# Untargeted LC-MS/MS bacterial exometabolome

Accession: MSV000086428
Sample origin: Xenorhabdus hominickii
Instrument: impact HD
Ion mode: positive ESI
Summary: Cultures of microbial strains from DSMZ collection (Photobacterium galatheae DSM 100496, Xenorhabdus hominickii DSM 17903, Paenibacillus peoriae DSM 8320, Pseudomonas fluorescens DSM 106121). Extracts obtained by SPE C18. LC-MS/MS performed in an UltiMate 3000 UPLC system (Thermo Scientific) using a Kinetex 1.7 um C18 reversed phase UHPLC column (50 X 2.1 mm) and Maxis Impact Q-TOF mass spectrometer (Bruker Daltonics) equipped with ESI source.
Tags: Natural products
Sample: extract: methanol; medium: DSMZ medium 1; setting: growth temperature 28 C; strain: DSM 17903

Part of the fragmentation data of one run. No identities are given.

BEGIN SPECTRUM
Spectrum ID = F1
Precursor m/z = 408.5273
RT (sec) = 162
70.0139 : 20
83.9969 : 85
86.0497 : 58
101.0267 : 21
102.0122 : 57
110.0299 : 100
116.0307 : 76
129.0648 : 62
156.0436 : 30
181.0318 : 69
197.1013 : 41
199.0448 : 34
215.1140 : 24
217.0580 : 54
227.0432 : 28
230.1162 : 36
235.0968 : 36
244.1084 : 25
245.0564 : 35
251.1293 : 28
253.1094 : 39
323.1830 : 44
END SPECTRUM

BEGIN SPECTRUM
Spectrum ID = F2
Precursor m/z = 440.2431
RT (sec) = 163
70.0137 : 17
83.9970 : 8
86.0495 : 15
102.0119 : 11
110.0297 : 19
116.0305 : 20
127.0485 : 73
129.0644 : 15
155.0485 : 100
156.0486 : 13
173.0620 : 27
183.1205 : 25
203.0769 : 10
211.1191 : 12
212.0782 : 7
213.0981 : 7
217.0573 : 11
235.0970 : 7
240.1484 : 9
245.0565 : 9
268.1464 : 9
325.1740 : 9
END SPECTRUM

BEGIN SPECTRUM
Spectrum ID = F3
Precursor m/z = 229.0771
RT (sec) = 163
70.0139 : 4
125.0326 : 41
153.0687 : 10
181.0681 : 100
182.0712 : 9
183.0628 : 23
END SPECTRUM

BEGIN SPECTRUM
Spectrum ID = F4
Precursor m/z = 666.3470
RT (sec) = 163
70.0139 : 15
116.0304 : 10
127.0486 : 50
129.0639 : 10
155.0486 : 68
171.0458 : 16
189.0586 : 11
213.0996 : 14
245.1286 : 26
250.0979 : 12
261.1050 : 26
268.1104 : 21
286.1234 : 8
325.1375 : 19
342.1900 : 92
343.1914 : 19
422.1957 : 28
512.2686 : 28
513.2695 : 10
609.3259 : 23
610.3263 : 9
666.3481 : 100
END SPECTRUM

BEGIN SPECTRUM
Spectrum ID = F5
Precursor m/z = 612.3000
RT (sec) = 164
110.0300 : 10
116.0303 : 13
127.0491 : 9
155.0485 : 20
171.0459 : 11
189.0596 : 9
235.0948 : 10
253.1095 : 9
261.1046 : 23
272.1425 : 24
286.1230 : 12
329.1695 : 10
339.1880 : 14
367.1884 : 15
442.2231 : 100
443.2263 : 22
458.2178 : 11
566.3290 : 24
567.3310 : 10
609.3329 : 10
610.3197 : 25
612.3090 : 17
END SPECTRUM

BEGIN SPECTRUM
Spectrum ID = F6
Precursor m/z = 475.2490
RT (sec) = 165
70.0138 : 20
110.0296 : 5
116.0304 : 27
120.0413 : 9
129.0648 : 5
136.0395 : 54
137.0431 : 5
155.0487 : 5
169.1032 : 49
170.1076 : 6
197.1019 : 71
198.1042 : 8
233.1060 : 100
234.1092 : 15
261.1038 : 78
262.1071 : 10
279.1163 : 38
280.1198 : 6
360.1804 : 16
376.1760 : 26
377.1813 : 6
475.2491 : 14
END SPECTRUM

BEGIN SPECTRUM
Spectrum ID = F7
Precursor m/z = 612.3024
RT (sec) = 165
102.0115 : 14
110.0298 : 30
116.0306 : 28
129.0648 : 14
155.0487 : 28
171.0461 : 14
189.0594 : 13
227.0434 : 16
245.0559 : 24
253.1095 : 16
261.1032 : 17
272.1420 : 30
339.1894 : 16
367.1873 : 21
374.1089 : 21
442.2231 : 100
443.2256 : 22
458.2182 : 23
603.2961 : 13
609.3401 : 19
610.3222 : 14
612.3011 : 68
END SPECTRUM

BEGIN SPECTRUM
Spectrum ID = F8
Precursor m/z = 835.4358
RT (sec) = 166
116.0304 : 8
127.0489 : 9
155.0486 : 27
189.0595 : 10
213.0985 : 8
244.1085 : 12
261.1041 : 13
268.1112 : 9
268.1472 : 8
286.1222 : 16
380.1849 : 6
383.1874 : 6
383.2180 : 8
456.2358 : 7
475.2462 : 8
511.2487 : 17
512.2515 : 7
550.2935 : 7
553.2946 : 20
568.2728 : 10
610.3159 : 7
835.4359 : 100
END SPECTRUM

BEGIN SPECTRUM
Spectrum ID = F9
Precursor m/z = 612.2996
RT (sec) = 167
86.0495 : 12
102.0115 : 16
110.0298 : 36
116.0303 : 32
129.0650 : 8
199.0451 : 12
217.0577 : 15
227.0428 : 21
235.0968 : 15
245.0558 : 37
253.1095 : 28
356.0977 : 18
374.1090 : 32
490.2589 : 10
494.2681 : 10
540.7687 : 8
554.7662 : 19
555.2689 : 10
603.2949 : 19
603.7940 : 14
609.3358 : 14
612.2998 : 100
END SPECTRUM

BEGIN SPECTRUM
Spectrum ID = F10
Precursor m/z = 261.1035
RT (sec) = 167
86.0132 : 20
103.0113 : 9
114.0142 : 20
120.0413 : 100
121.0448 : 9
169.0300 : 6
170.0380 : 74
170.0660 : 10
171.0407 : 6
233.1064 : 7
261.1042 : 15
END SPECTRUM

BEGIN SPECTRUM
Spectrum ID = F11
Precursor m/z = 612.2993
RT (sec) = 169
86.0496 : 23
102.0117 : 27
110.0300 : 50
116.0307 : 46
129.0643 : 21
155.0488 : 15
199.0448 : 17
217.0578 : 22
227.0434 : 28
235.0958 : 19
244.1077 : 13
245.0556 : 51
253.1091 : 39
356.0974 : 24
374.1091 : 46
494.2709 : 15
554.7653 : 21
555.2673 : 13
603.2953 : 22
603.7968 : 15
609.3353 : 20
612.3013 : 100
END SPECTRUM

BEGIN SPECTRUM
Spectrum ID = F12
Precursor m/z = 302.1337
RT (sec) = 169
114.0144 : 8
116.0305 : 6
130.0279 : 14
132.0438 : 40
133.0473 : 4
142.0303 : 7
144.0460 : 10
159.0594 : 100
160.0629 : 11
170.0298 : 17
END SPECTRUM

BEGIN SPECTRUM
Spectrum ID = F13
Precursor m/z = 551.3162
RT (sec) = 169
70.0140 : 7
86.0492 : 5
101.0274 : 8
116.0305 : 12
181.0682 : 7
183.1207 : 12
198.0965 : 5
209.0672 : 9
211.1192 : 14
213.0987 : 100
214.1017 : 13
226.0958 : 15
244.1084 : 5
321.1772 : 8
323.1579 : 8
339.1898 : 13
551.3177 : 13
END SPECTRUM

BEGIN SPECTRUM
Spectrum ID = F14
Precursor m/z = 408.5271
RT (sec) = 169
70.0141 : 16
83.9970 : 83
84.0336 : 18
86.0499 : 49
102.0117 : 65
110.0297 : 100
116.0303 : 74
129.0646 : 57
139.0150 : 17
156.0432 : 21
176.0893 : 16
181.0323 : 70
197.1019 : 30
199.0455 : 36
215.1147 : 27
217.0570 : 49
227.0438 : 28
235.0968 : 40
244.1085 : 17
245.0561 : 37
251.1302 : 22
253.1092 : 31
END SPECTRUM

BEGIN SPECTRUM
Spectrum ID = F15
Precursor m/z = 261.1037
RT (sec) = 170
86.0130 : 18
103.0113 : 7
114.0144 : 21
120.0414 : 100
121.0447 : 9
169.0303 : 6
170.0381 : 68
170.0656 : 7
171.0412 : 4
233.1059 : 5
261.1036 : 12
END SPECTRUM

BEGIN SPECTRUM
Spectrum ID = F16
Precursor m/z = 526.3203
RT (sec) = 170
70.0139 : 20
86.0495 : 19
116.0304 : 33
169.1027 : 61
183.1206 : 75
197.1018 : 100
198.1040 : 13
211.1193 : 69
215.1144 : 22
217.0938 : 84
268.1463 : 12
292.1858 : 11
294.1640 : 19
310.1979 : 28
312.1769 : 95
313.1792 : 17
393.2402 : 12
409.2363 : 11
411.2523 : 60
412.2547 : 14
427.2481 : 28
526.3207 : 33
END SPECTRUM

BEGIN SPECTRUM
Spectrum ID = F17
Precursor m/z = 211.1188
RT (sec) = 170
70.0137 : 28
86.0494 : 27
98.0154 : 5
114.0503 : 15
137.0343 : 5
138.0921 : 30
153.0321 : 16
154.0404 : 100
155.0450 : 13
155.1217 : 12
183.1208 : 20
194.0907 : 6
211.1196 : 42
END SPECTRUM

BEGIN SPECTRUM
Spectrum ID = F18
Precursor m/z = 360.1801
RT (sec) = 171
70.0137 : 31
86.0495 : 10
110.0302 : 14
116.0305 : 30
120.0414 : 83
121.0443 : 8
129.0649 : 6
213.0988 : 100
214.1024 : 13
217.1101 : 23
218.1116 : 5
245.1076 : 5
END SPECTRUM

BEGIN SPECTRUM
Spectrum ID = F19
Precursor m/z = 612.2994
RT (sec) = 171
70.0137 : 36
86.0503 : 48
110.0298 : 67
116.0301 : 64
129.0648 : 57
155.0475 : 46
156.0463 : 29
183.1206 : 45
189.0595 : 37
211.1184 : 59
213.0981 : 60
217.0575 : 30
217.0948 : 64
226.0951 : 26
245.0558 : 50
253.1097 : 31
272.1411 : 26
312.1755 : 85
374.1064 : 31
427.2474 : 70
609.3367 : 35
612.2977 : 100
END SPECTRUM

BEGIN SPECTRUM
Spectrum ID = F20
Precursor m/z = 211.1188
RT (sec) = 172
70.0139 : 27
86.0494 : 22
98.0163 : 25
114.0508 : 11
126.0404 : 4
127.0483 : 4
137.0349 : 4
138.0921 : 41
139.0949 : 4
153.0329 : 12
154.0405 : 100
155.0455 : 12
155.1214 : 17
183.1207 : 30
211.1192 : 40
END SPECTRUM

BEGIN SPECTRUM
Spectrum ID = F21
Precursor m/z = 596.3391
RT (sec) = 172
70.0139 : 11
127.0486 : 44
155.0487 : 100
156.0506 : 10
169.1030 : 16
183.1204 : 17
197.1020 : 14
211.1194 : 14
217.0940 : 12
226.1324 : 14
240.1481 : 7
250.1344 : 8
254.1302 : 28
268.1463 : 14
272.1423 : 47
312.1775 : 18
325.1734 : 15
329.1684 : 36
427.2482 : 7
493.3104 : 7
521.3058 : 9
596.3405 : 39
END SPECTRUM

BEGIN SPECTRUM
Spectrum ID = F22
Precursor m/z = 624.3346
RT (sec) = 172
150.0691 : 4
178.0686 : 4
235.0970 : 6
320.1933 : 4
348.1906 : 4
477.9843 : 5
540.0038 : 11
558.0159 : 4
580.3452 : 9
622.0299 : 100
END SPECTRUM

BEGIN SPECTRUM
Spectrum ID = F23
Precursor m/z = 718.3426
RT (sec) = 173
86.0492 : 9
102.0115 : 11
110.0298 : 28
116.0304 : 15
155.0491 : 7
189.0575 : 7
213.0633 : 7
213.0995 : 8
235.0969 : 8
244.1084 : 7
245.0564 : 14
253.1084 : 18
457.1517 : 11
490.2590 : 8
586.1989 : 12
609.3398 : 10
646.8104 : 8
660.8122 : 16
661.3115 : 12
715.3511 : 17
716.3502 : 11
718.3432 : 100
END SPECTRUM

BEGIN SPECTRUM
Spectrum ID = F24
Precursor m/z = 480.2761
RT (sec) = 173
70.0140 : 14
86.0494 : 5
110.0302 : 9
116.0309 : 10
120.0411 : 5
127.0483 : 17
129.0647 : 8
155.0484 : 100
156.0508 : 9
183.1209 : 53
184.1234 : 6
211.1189 : 15
229.1327 : 5
240.1491 : 21
252.1141 : 28
253.1167 : 5
268.1477 : 8
337.2104 : 47
338.2127 : 11
365.2083 : 19
366.2114 : 5
480.2776 : 6
END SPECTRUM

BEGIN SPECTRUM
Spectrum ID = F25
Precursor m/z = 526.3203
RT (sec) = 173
70.0144 : 41
86.0494 : 45
110.0300 : 48
116.0301 : 42
120.0422 : 28
127.0489 : 31
129.0643 : 58
155.0492 : 50
169.1034 : 64
171.0464 : 31
183.1205 : 65
189.0596 : 32
197.1013 : 82
211.1191 : 100
213.0984 : 41
215.1140 : 28
217.0934 : 63
229.1335 : 22
312.1763 : 58
333.1250 : 24
411.2509 : 31
484.3193 : 28
END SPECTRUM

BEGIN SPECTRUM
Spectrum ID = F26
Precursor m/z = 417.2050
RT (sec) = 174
70.0140 : 12
116.0304 : 11
120.0415 : 18
127.0487 : 94
128.0520 : 7
155.0487 : 100
156.0519 : 9
211.1195 : 23
217.1097 : 5
263.1203 : 5
274.1370 : 5
302.1346 : 8
END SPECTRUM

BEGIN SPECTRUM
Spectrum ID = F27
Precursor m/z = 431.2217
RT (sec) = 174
70.0137 : 25
86.0494 : 5
110.0296 : 5
116.0305 : 36
120.0414 : 53
121.0452 : 5
141.0669 : 100
142.0707 : 8
169.0666 : 96
169.1021 : 7
170.0690 : 9
171.0828 : 5
197.1017 : 5
199.0814 : 5
217.1094 : 57
218.1131 : 9
245.1079 : 28
263.1194 : 30
264.1235 : 5
316.1508 : 16
360.1798 : 8
431.2267 : 9
END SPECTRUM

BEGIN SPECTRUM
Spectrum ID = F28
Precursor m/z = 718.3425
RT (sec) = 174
102.0113 : 8
110.0298 : 27
116.0303 : 13
213.0624 : 5
235.0966 : 7
245.0554 : 15
253.1093 : 14
324.1044 : 4
342.1184 : 5
457.1511 : 16
458.1540 : 4
490.2596 : 5
494.3016 : 4
586.1989 : 13
609.3355 : 6
646.8149 : 6
647.3110 : 4
660.8091 : 16
661.3112 : 11
669.8152 : 6
670.3155 : 4
718.3427 : 100
END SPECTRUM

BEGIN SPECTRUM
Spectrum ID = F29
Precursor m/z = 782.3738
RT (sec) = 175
86.0494 : 10
110.0300 : 33
116.0313 : 18
129.0642 : 10
155.0483 : 19
189.0601 : 10
213.0985 : 22
226.0957 : 10
229.1311 : 15
240.0769 : 17
244.1071 : 20
253.1098 : 17
270.1626 : 10
286.1226 : 12
341.1330 : 14
555.3121 : 18
567.3295 : 13
724.8400 : 13
725.3423 : 14
779.4333 : 21
780.4245 : 24
782.3758 : 100
END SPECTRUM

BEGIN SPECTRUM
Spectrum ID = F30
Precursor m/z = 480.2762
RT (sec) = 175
70.0142 : 25
84.0338 : 14
86.0500 : 19
110.0292 : 30
116.0312 : 19
120.0416 : 24
127.0482 : 26
129.0648 : 28
136.0404 : 9
155.0486 : 100
156.0475 : 12
183.1203 : 51
184.1236 : 8
211.1193 : 20
213.0988 : 12
215.1136 : 8
240.1499 : 20
252.1144 : 25
268.1485 : 12
337.2102 : 45
338.2155 : 11
365.2072 : 18
END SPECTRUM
